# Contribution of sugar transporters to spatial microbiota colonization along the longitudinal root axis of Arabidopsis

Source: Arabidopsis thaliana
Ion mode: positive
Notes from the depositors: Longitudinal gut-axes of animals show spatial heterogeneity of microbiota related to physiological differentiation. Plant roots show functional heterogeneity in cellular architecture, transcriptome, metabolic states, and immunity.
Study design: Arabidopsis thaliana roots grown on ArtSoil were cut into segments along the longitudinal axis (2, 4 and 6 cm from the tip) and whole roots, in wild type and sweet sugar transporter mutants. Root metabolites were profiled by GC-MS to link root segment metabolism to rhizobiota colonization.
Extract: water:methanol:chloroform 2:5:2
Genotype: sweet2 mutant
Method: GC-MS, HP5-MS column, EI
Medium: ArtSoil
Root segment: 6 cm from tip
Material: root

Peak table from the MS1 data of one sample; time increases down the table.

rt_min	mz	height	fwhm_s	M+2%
16.92	122.1	3.3e3	2	-
16.92	119.0	3.2e3	5	-
16.92	136.1	2.8e3	2	-
16.92	92.0	1.7e3	2	-
16.92	175.0	1.4e3	3	-
16.92	335.2	4.3e3	2	-
16.92	173.0	2.6e3	2	-
16.92	163.0	2.5e3	2	-
16.92	218.1	1.8e3	5	-
16.92	99.0	1.5e3	7	-
16.92	101.0	1.7e3	4	-
16.93	180.1	1.6e3	2	-
16.93	354.2	1.4e3	1	-
16.94	264.2	2.3e3	2	-
16.96	189.0	2.2e3	3	-
16.96	305.1	2.0e3	2	-
16.96	364.1	1.9e3	2	-
16.96	217.1	6.3e3	3	-
16.96	394.2	1.9e3	2	-
16.96	393.1	1.7e3	2	-
16.96	336.0	1.4e3	2	-
16.97	262.1	1.9e3	2	-
16.99	372.1	1.5e3	2	-
16.99	357.2	7.3e3	2	13
17.05	325.2	1.9e3	2	-
17.05	82.1	6.7e3	2	-
17.05	123.1	5.9e3	2	-
17.05	155.0	3.5e3	2	-
17.05	106.0	2.5e3	2	-
17.05	200.1	2.0e3	2	-
17.05	205.1	2.0e3	4	-
17.05	219.0	1.9e3	3	-
17.05	158.1	1.9e3	2	-
17.05	267.0	1.8e3	3	-
17.05	195.0	1.8e3	2	-
17.05	142.0	1.7e3	2	-
17.05	101.9	1.7e3	2	-
17.05	175.0	1.7e3	3	-
17.05	238.2	1.5e3	1	-
17.05	196.1	1.4e3	2	-
17.05	165.0	1.4e3	3	-
17.05	138.0	1.4e3	2	-
17.05	215.1	1.2e4	2	-
17.05	327.3	1.2e4	2	11
17.05	112.1	1.1e4	2	-
17.05	188.1	1.0e4	2	-
17.05	135.1	1.0e4	2	23
17.05	93.0	8.8e3	2	-
17.05	96.1	8.8e3	2	-
17.05	173.0	8.6e3	2	-
17.05	199.1	8.0e3	2	-
17.05	154.1	8.0e3	2	-
17.05	121.1	7.9e3	2	-
17.05	311.2	7.3e3	2	-
17.05	229.1	7.2e3	2	-
17.05	157.0	7.0e3	2	-
17.05	125.1	6.9e3	2	-
17.05	174.1	6.8e3	2	-
17.05	101.0	6.7e3	2	-
17.05	68.0	6.5e3	2	-
17.05	107.1	6.2e3	2	-
17.05	223.2	6.2e3	2	-
17.05	285.2	6.1e3	2	-
17.05	213.1	6.0e3	2	-
17.05	244.1	6.0e3	2	-
17.05	115.0	5.9e3	2	-
17.05	283.2	5.8e3	2	-
17.05	355.3	5.7e3	2	-
17.05	269.1	5.1e3	2	-
17.05	87.0	4.9e3	2	-
17.05	86.0	4.7e3	2	-
17.05	91.0	4.6e3	2	-
17.05	126.0	4.3e3	3	-
17.05	210.1	4.2e3	2	-
17.05	110.1	4.1e3	2	-
17.05	153.1	3.5e3	2	-
17.05	216.1	3.4e3	2	-
17.05	167.0	3.3e3	2	-
17.05	189.0	3.1e3	2	-
17.05	140.1	2.9e3	2	-
17.05	100.0	2.8e3	2	-
17.05	163.1	2.6e3	2	-
17.05	181.0	2.6e3	4	-
17.05	88.0	2.5e3	2	-
17.05	80.0	2.5e3	3	-
17.05	224.1	2.2e3	2	-
17.05	90.0	2.2e3	2	-
17.05	94.1	2.2e3	2	-
17.05	237.1	2.1e3	2	-
17.05	124.1	2.1e3	2	-
17.05	245.1	1.9e3	5	-
17.05	151.0	1.8e3	3	-
17.05	108.0	1.8e3	2	-
17.05	114.1	1.8e3	2	-
17.05	92.0	1.4e3	3	-
17.05	150.0	1.3e3	7	-
17.06	255.1	1.0e4	2	-
17.06	339.2	4.4e3	2	-
17.06	113.0	3.9e3	2	-
17.06	230.1	3.8e3	2	-
17.06	168.1	3.8e3	2	-
17.06	139.1	3.6e3	2	-
17.06	141.1	2.7e3	2	-
17.06	169.0	2.3e3	5	-
17.06	286.2	2.2e3	2	-
17.06	266.2	2.1e3	2	-
17.06	177.0	2.0e3	3	-
17.06	265.1	1.6e3	2	-
17.06	122.1	1.5e3	2	-
17.08	394.1	1.5e3	2	-
17.09	432.1	1.7e3	2	-
17.09	211.0	1.0e4	2	-
17.09	217.1	4.7e3	5	-
17.09	204.0	3.8e3	4	-
17.09	422.1	3.5e3	2	-
17.09	398.1	3.4e3	2	-
17.09	317.1	3.1e3	2	-
17.09	369.1	3.0e3	2	-
17.09	239.0	2.9e3	4	-
17.09	270.1	2.8e3	4	-
17.09	305.1	2.8e3	2	-
17.09	370.1	1.9e3	2	-
17.09	387.1	1.5e3	3	-
17.09	433.2	1.4e3	2	-
17.09	315.1	9.7e3	3	-
17.09	191.0	7.9e3	4	-
17.09	587.3	3.0e3	2	28
17.09	345.1	2.7e3	2	-
17.09	318.1	2.5e3	2	-
17.09	423.1	2.1e3	2	17
17.09	407.0	1.9e3	2	29
17.09	331.1	1.8e3	5	-
17.09	373.1	1.6e3	2	26
17.09	308.0	1.4e3	2	-
17.10	225.0	1.9e3	4	-
17.11	102.0	1.7e3	2	-
17.11	182.0	1.4e3	2	-
17.12	188.0	1.5e3	2	-
17.12	128.0	1.0e4	2	-
17.12	183.1	8.9e3	2	-
17.12	325.1	7.8e3	2	-
17.12	100.0	5.1e3	2	-
17.12	155.0	4.3e3	2	-
17.12	115.0	4.0e3	2	-
17.12	218.1	3.3e3	4	-
17.12	297.0	3.1e3	2	-
17.12	154.0	3.1e3	2	-
17.12	210.0	2.8e3	2	-
17.12	516.3	2.5e3	2	27
17.12	259.1	2.4e3	2	-
17.12	274.1	2.2e3	2	-
17.12	114.0	2.1e3	2	-
17.12	139.0	2.0e3	2	-
17.12	158.0	1.7e3	2	-
17.12	488.2	1.7e3	1	29
17.12	258.1	1.6e3	2	-
17.12	140.0	1.3e3	2	-
17.12	252.0	1.3e3	2	-
17.12	324.1	2.8e3	2	-
17.12	216.0	2.5e3	2	-
17.12	346.1	2.0e3	2	-
17.12	426.1	1.4e3	2	-
17.12	179.0	1.4e3	2	-
17.19	89.0	1.7e3	3	-
17.19	172.0	4.3e3	2	-
17.19	364.2	2.1e3	2	-
17.19	230.0	1.6e3	2	-
17.19	103.0	1.1e4	2	-
17.19	394.2	3.1e3	2	24
17.19	305.1	2.3e3	2	-
17.19	173.0	1.8e3	2	-
17.19	393.1	1.6e3	2	-
17.19	336.1	1.3e3	2	-
17.20	334.1	6.9e3	2	-
17.20	335.1	3.5e3	2	-
17.20	189.0	2.6e3	3	-
17.20	235.1	2.0e3	2	22
17.20	365.1	1.3e3	2	-
17.20	306.1	1.4e3	2	-
17.28	279.0	1.3e3	2	-
17.29	205.0	2.1e3	2	-
17.29	369.1	1.9e3	2	-
17.29	145.0	1.9e3	3	-
17.29	341.0	7.6e3	2	22
17.29	295.1	6.5e3	2	20
17.29	267.0	4.3e3	2	-
17.29	401.0	3.5e3	2	-
17.29	327.0	2.9e3	3	-
17.29	324.9	2.3e3	2	-
17.29	265.0	2.2e3	2	-
17.29	402.0	1.6e3	2	-
17.29	267.9	1.6e3	2	-
17.29	338.9	1.4e3	1	-
17.29	415.0	3.6e3	2	-
17.29	503.1	2.4e3	2	-
17.29	489.0	1.3e3	2	-
17.33	284.2	5.3e3	2	-
17.33	70.1	3.3e3	2	-
17.33	152.1	2.7e3	2	-
17.33	123.0	1.8e3	2	-
17.38	218.1	9.9e3	2	12
17.38	101.0	2.1e3	2	-
17.38	368.1	1.4e3	1	-
17.39	161.0	2.0e3	2	-
17.39	118.0	1.3e3	2	-
17.39	117.0	7.3e3	2	-
17.39	116.0	3.5e3	2	-
17.40	221.0	2.5e3	2	-
17.55	393.1	1.8e3	1	-
17.58	98.0	2.2e3	2	-
17.58	85.0	1.8e3	6	-
17.61	205.0	1.9e3	3	-
17.61	165.1	2.4e3	2	17
17.62	319.1	1.8e3	3	-
17.62	342.1	1.6e3	2	-
17.62	290.1	4.0e3	3	-
17.62	291.0	1.4e3	3	-
17.65	131.0	8.7e3	3	-
17.69	295.1	3.2e3	2	20
17.69	221.1	6.8e3	2	15
17.69	369.1	1.8e3	2	26
17.69	204.0	2.1e3	9	-
17.79	204.0	3.6e3	3	-
17.82	315.1	8.3e3	2	17
17.82	217.1	6.8e3	3	-
17.82	218.0	2.1e3	3	-
17.82	157.0	1.4e3	3	-
17.83	357.1	1.9e3	3	23
17.83	299.0	7.1e3	3	18
17.83	387.1	4.6e3	2	24
17.83	247.1	1.8e3	2	-
17.84	160.0	1.6e3	3	-
17.90	316.0	1.5e3	3	-
17.91	204.0	3.0e3	2	-
17.91	189.0	1.5e3	2	-
17.91	129.0	5.3e3	2	-
17.91	157.0	2.9e3	2	-
17.91	471.2	2.0e3	2	-
17.91	89.0	1.9e3	3	-
17.91	130.0	1.9e3	2	-
17.91	217.1	7.5e3	3	14
17.91	160.0	5.3e3	2	-
17.91	315.1	5.2e3	2	-
17.91	161.0	2.8e3	2	-
17.91	331.1	2.4e3	3	-
17.91	116.0	1.7e3	3	-
17.91	186.0	1.4e3	2	-
17.92	247.1	5.9e3	2	15
17.92	357.1	4.4e3	2	26
17.92	314.1	1.9e3	2	-
17.92	101.0	1.9e3	3	-
17.92	210.9	1.7e3	2	-
17.92	105.0	1.5e3	6	-
18.01	71.1	2.2e3	2	-
18.01	60.9	1.5e3	4	-
18.01	83.0	1.6e3	3	-
18.01	205.0	1.4e3	4	-
18.01	285.3	2.8e3	2	-
18.01	241.1	1.4e3	2	-
18.01	340.3	1.3e3	1	-
18.04	315.0	1.5e3	3	-
18.05	299.0	3.3e3	3	21
18.05	387.1	2.7e3	2	-
18.05	247.1	1.5e3	2	-
18.05	357.0	1.3e3	2	-
18.17	204.0	4.1e3	2	-
18.17	305.1	1.6e3	1	-
18.17	292.1	1.6e3	2	23
18.20	239.1	3.7e3	2	-
18.23	279.0	2.3e3	2	-
18.23	87.0	2.2e3	4	-
18.23	295.1	1.2e4	2	18
18.23	327.0	5.2e3	2	23
18.23	145.0	2.3e3	2	-
18.23	475.0	1.6e3	2	-
18.23	248.9	1.6e3	2	-
18.23	413.0	1.5e3	2	-
18.23	250.9	1.3e3	2	-
18.23	326.0	1.3e3	2	-
18.24	505.1	6.7e3	2	16
18.24	267.0	6.6e3	2	27
18.24	205.0	6.2e3	2	-
18.24	401.0	5.3e3	2	-
18.24	369.1	4.6e3	2	-
18.24	265.0	3.9e3	2	-
18.24	324.9	3.5e3	2	-
18.24	399.0	2.6e3	2	-
18.24	433.1	2.0e3	2	-
18.24	402.9	1.6e3	1	-
18.24	417.0	1.6e3	2	18
18.24	458.9	1.4e3	2	-
18.24	191.0	1.0e4	3	-
18.24	415.1	5.2e3	2	-
18.24	370.1	2.1e3	2	-
18.24	206.0	1.8e3	2	-
18.24	339.0	1.8e3	2	-
18.24	460.9	1.8e3	2	-
18.24	489.0	1.6e3	2	-
18.24	84.0	1.6e3	3	-
18.24	114.0	1.3e3	2	-
18.24	217.1	8.6e3	3	17
18.24	331.1	5.2e3	2	24
18.24	103.0	4.6e3	3	-
18.24	259.1	2.9e3	2	13
18.24	305.1	2.2e3	2	-
18.24	421.2	1.9e3	2	-
18.25	204.0	3.1e3	3	-
18.25	307.1	2.7e3	2	24
18.25	319.1	2.6e3	3	22
18.25	262.1	2.0e3	2	-
18.25	189.0	1.6e3	3	-
18.25	89.0	1.7e3	4	-
18.36	117.0	4.5e3	2	-
18.36	369.3	3.2e3	1	11
18.36	132.0	2.9e3	2	-
18.37	145.0	2.0e3	2	-
18.37	81.0	1.4e3	37	-
18.38	116.0	1.5e3	3	-
18.41	126.0	1.8e3	42	-
18.41	319.1	1.4e3	3	-
18.42	307.1	1.8e3	2	-
18.46	205.0	1.9e3	5	-
18.48	182.0	1.7e3	2	-
18.52	197.0	2.4e3	2	-
18.52	331.1	2.4e3	3	-
18.55	315.1	6.4e3	2	20
18.55	299.0	5.6e3	2	19
18.55	389.0	1.7e3	2	-
18.55	318.1	1.0e4	2	14
18.56	387.1	3.1e3	2	-
18.57	105.0	1.7e3	5	-
18.60	91.0	2.4e3	3	-
18.63	221.1	5.9e3	2	-
18.63	222.0	1.7e3	2	-
18.63	295.1	2.9e3	2	24
18.63	369.1	2.0e3	2	24
18.64	204.1	4.9e3	2	-
18.65	361.1	1.6e3	2	25
18.66	218.1	2.0e3	3	-
18.73	83.0	1.4e3	2	-
18.77	430.2	1.9e3	2	-
18.77	360.1	1.9e3	2	17
18.78	205.0	1.9e3	3	-
18.89	165.1	5.7e3	2	-
18.92	131.0	6.9e3	3	-
18.95	205.0	2.2e3	2	-
18.95	157.0	1.3e3	3	-
18.95	204.1	8.4e3	2	-
18.95	361.1	3.6e3	2	19
19.01	407.1	1.6e3	2	22
19.01	289.0	1.7e3	2	-
19.01	243.0	1.4e3	2	-
19.01	215.0	1.4e3	2	-
19.03	157.0	2.7e3	2	-
19.03	183.0	2.3e3	2	-
19.03	232.1	1.4e3	2	-
19.03	83.0	1.3e3	4	-
19.03	117.1	1.0e4	3	-
19.03	273.1	7.8e3	2	12
19.03	363.2	7.1e3	2	16
19.03	103.0	4.4e3	9	-
19.03	129.0	4.4e3	4	-
19.03	319.1	3.5e3	2	-
19.03	130.0	3.3e3	4	-
19.03	245.1	2.9e3	2	-
19.03	189.0	2.7e3	3	-
19.03	155.0	2.6e3	2	-
19.03	143.0	2.0e3	4	-
19.03	229.1	1.8e3	2	-
19.04	231.1	3.6e3	2	-
19.04	115.0	2.4e3	5	-
19.04	257.0	2.3e3	2	-
19.04	383.3	2.5e3	1	-
19.06	100.9	1.6e3	6	-
19.06	116.0	2.7e3	2	-
19.06	161.0	2.2e3	1	-
19.10	172.1	3.6e3	2	-
19.10	200.0	1.5e3	2	-
19.10	156.0	1.4e3	4	-
19.10	82.0	1.4e3	3	-
19.10	361.2	6.5e3	2	26
19.10	169.0	2.4e3	2	-
19.10	243.0	1.9e3	2	-
19.10	331.1	1.6e3	4	-
19.10	84.0	1.6e3	3	-
19.10	100.0	1.3e3	2	-
19.11	271.1	1.7e3	2	-
19.12	131.9	1.4e3	4	-
19.12	267.0	1.2e4	2	20
19.12	279.1	4.3e3	2	-
19.12	475.0	2.7e3	2	-
19.12	489.1	2.4e3	2	-
19.12	87.0	2.2e3	3	-
19.12	206.0	2.0e3	4	-
19.12	459.0	1.8e3	2	-
19.12	280.1	1.8e3	3	-
19.12	384.9	1.5e3	2	-
19.13	369.1	9.9e3	2	25
19.13	401.0	9.0e3	2	25
19.13	415.1	8.7e3	2	-
